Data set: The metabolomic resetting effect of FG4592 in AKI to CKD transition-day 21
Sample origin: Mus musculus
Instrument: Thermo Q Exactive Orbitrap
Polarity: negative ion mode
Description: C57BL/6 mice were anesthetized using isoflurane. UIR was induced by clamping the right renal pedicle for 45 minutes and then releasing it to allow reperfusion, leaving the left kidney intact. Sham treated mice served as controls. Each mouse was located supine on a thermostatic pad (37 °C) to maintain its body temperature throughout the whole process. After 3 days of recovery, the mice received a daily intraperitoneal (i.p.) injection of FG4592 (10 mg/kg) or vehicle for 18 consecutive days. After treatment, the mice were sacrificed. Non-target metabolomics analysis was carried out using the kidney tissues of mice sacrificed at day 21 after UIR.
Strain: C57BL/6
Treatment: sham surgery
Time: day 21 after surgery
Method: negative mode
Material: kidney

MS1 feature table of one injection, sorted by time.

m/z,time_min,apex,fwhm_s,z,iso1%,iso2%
213.879,2.39,2.7e4,1,-,-,-
134.046,2.39,3.8e5,4,-,-,-
137.023,2.39,2.7e5,2,-,-,-
114.933,2.39,8.7e4,122,-,-,-
283.069,2.39,6.2e4,6,-,-,-
87.007,2.40,4.5e5,13,-,-,-
117.018,2.40,2.5e5,2,-,-,-
350.861,2.40,5.3e4,29,-,-,-
130.982,2.40,4.3e5,3,-,-,-
194.915,2.40,3.5e4,7,-,-,-
104.034,2.41,2.1e5,4,-,-,-
117.927,2.41,1.9e5,53,1,10,-
154.061,2.41,3.8e4,25,-,-,-
148.949,2.41,3.7e4,37,-,-,-
137.034,2.42,1.3e5,4,1,9,-
137.023,2.45,2.8e5,2,-,-,-
124.039,2.45,2.9e5,5,-,-,-
130.050,2.45,2.2e5,2,-,-,-
145.097,2.45,2.1e5,3,-,-,-
151.060,2.46,1.3e5,48,-,-,-
96.968,2.47,1.9e5,18,-,-,-
118.925,2.47,5.3e4,52,-,-,-
163.014,2.47,2.5e4,19,-,-,-
130.982,2.47,4.4e5,1,-,-,-
262.130,2.47,1.2e5,13,-,-,-
274.957,2.47,3.1e4,29,-,-,-
87.007,2.48,4.4e5,3,-,-,-
165.030,2.48,2.6e4,3,-,-,-
145.049,2.48,2.0e5,3,-,-,-
226.966,2.48,5.2e4,41,-,-,-
129.018,2.49,1.8e5,9,-,-,-
125.042,2.49,2.8e4,47,-,-,-
137.023,2.49,2.7e5,2,-,-,-
121.028,2.50,2.9e5,4,-,-,-
187.050,2.50,2.5e4,22,-,-,-
196.903,2.51,1.8e5,47,-,-,-
130.982,2.52,4.8e5,3,-,-,-
274.881,2.52,4.9e4,36,-,-,-
270.889,2.52,3.0e4,31,-,-,-
137.023,2.52,2.7e5,5,-,-,-
129.018,2.52,1.7e5,3,-,-,-
137.034,2.52,1.4e5,7,-,-,-
325.108,2.52,4.7e4,35,-,-,-
249.007,2.52,3.3e4,5,-,-,-
185.092,2.52,2.5e4,46,-,-,-
256.920,2.54,4.5e4,34,-,-,-
234.872,2.54,3.3e4,41,-,-,-
130.982,2.54,4.7e5,4,-,-,-
134.046,2.54,3.7e5,7,-,-,-
151.025,2.54,3.6e5,4,-,-,-
124.039,2.54,3.0e5,13,-,-,-
160.975,2.55,3.7e5,27,-,-,-
104.034,2.55,2.4e5,6,-,-,-
145.097,2.55,2.0e5,5,-,-,-
143.914,2.55,1.7e5,13,-,-,-
126.030,2.55,1.3e5,12,-,-,-
216.853,2.55,4.5e4,19,-,-,-
152.045,2.55,3.0e4,6,-,-,-
151.025,2.58,3.4e5,2,-,-,-
144.065,2.58,2.3e5,8,-,-,-
286.003,2.59,3.5e4,6,-,-,-
116.034,2.60,2.4e5,27,-,-,-
145.049,2.60,2.0e5,13,-,-,-
288.937,2.60,4.7e4,33,-,-,-
137.023,2.61,2.7e5,6,-,-,-
131.034,2.61,2.2e5,12,-,-,-
104.034,2.63,2.3e5,7,-,-,-
129.018,2.63,1.8e5,22,-,-,-
380.063,2.63,3.2e4,6,-,-,-
160.975,2.65,3.5e5,10,-,-,-
130.050,2.65,2.3e5,23,-,-,-
129.037,2.65,1.4e5,116,-,-,-
194.915,2.65,3.1e4,11,-,-,-
160.982,2.67,5.2e4,96,-,-,-
244.964,2.68,3.0e4,23,-,-,-
131.983,2.70,7.4e4,124,-,-,-
116.070,2.70,6.5e5,13,-,-,-
159.981,2.70,7.0e4,115,-,-,-
205.035,2.71,3.7e4,8,-,-,-
117.018,2.72,2.8e5,13,-,-,-
249.008,2.72,3.7e4,5,-,-,-
89.026,2.72,2.9e4,9,-,-,-
273.960,2.72,2.7e4,30,-,-,-
130.982,2.73,5.0e5,4,-,-,-
132.980,2.73,8.7e4,120,-,-,-
145.049,2.74,1.8e5,2,-,-,-
237.871,2.74,4.0e4,49,-,-,-
142.050,2.74,3.1e5,38,-,-,-
240.871,2.74,5.0e4,79,-,-,-
137.023,2.75,2.5e5,4,-,-,-
104.034,2.75,2.1e5,4,-,-,-
272.959,2.75,8.5e4,33,-,-,-
118.050,2.75,2.9e5,9,-,-,-
160.975,2.76,3.4e5,8,-,-,-
183.023,2.78,3.4e4,27,-,-,-
124.039,2.78,3.0e5,13,-,-,-
188.092,2.78,4.1e4,7,-,-,-
273.008,2.80,1.6e5,6,1,16,-
244.068,2.80,1.2e5,6,1,14,15
126.030,2.80,1.1e5,30,-,-,-
